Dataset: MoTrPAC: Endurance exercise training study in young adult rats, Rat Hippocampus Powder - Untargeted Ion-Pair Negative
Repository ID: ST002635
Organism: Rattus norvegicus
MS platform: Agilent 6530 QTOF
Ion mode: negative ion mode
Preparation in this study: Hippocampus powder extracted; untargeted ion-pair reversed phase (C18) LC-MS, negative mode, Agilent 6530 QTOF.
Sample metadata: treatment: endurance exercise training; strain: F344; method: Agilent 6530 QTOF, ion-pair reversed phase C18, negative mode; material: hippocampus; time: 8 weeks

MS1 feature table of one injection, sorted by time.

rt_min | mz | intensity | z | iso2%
11.54 | 366.265 | 3.6e3 | 1 | -
11.54 | 372.215 | 2.7e3 | 1 | -
11.54 | 339.302 | 1.4e3 | - | -
11.54 | 910.148 | 1.2e3 | - | -
11.56 | 372.213 | 2.8e3 | 1 | -
11.57 | 612.249 | 2.9e3 | 1 | -
11.59 | 369.239 | 1.0e3 | - | -
11.61 | 377.192 | 1.2e3 | - | -
11.62 | 527.970 | 1.1e3 | - | -
11.66 | 477.184 | 3.1e3 | 1 | -
11.66 | 259.002 | 1.1e3 | - | -
11.67 | 168.990 | 2.2e3 | - | -
11.69 | 100.934 | 2.2e3 | - | -
11.72 | 259.001 | 1.5e3 | - | -
11.76 | 825.293 | 1.2e3 | 1 | -
11.77 | 826.786 | 1.9e3 | - | -
11.81 | 357.312 | 1.3e3 | - | -
11.87 | 180.990 | 1.8e3 | - | -
11.89 | 339.302 | 4.9e3 | 1 | -
11.89 | 244.986 | 3.1e3 | - | -
11.89 | 485.334 | 1.6e3 | - | -
11.91 | 571.855 | 1.8e3 | - | -
11.92 | 161.914 | 1.5e3 | - | -
11.92 | 486.876 | 1.5e3 | - | -
11.96 | 276.992 | 1.1e3 | - | -
11.97 | 343.261 | 1.1e3 | - | -
11.97 | 509.191 | 1.1e3 | - | -
11.99 | 1166.697 | 2.1e3 | - | -
11.99 | 1081.719 | 1.8e3 | - | -
12.01 | 911.764 | 1.8e3 | - | -
12.02 | 808.598 | 1.1e3 | 1 | -
12.07 | 316.921 | 2.1e3 | - | -
12.07 | 656.831 | 2.1e3 | - | -
12.09 | 996.742 | 2.1e3 | - | -
12.12 | 357.312 | 1.2e3 | - | -
12.12 | 161.914 | 1.2e3 | - | -
12.12 | 1164.326 | 1.1e3 | 1 | -
12.14 | 432.271 | 3.8e3 | 1 | -
12.14 | 1141.343 | 3.0e3 | 1 | 25
12.14 | 826.787 | 2.2e3 | - | -
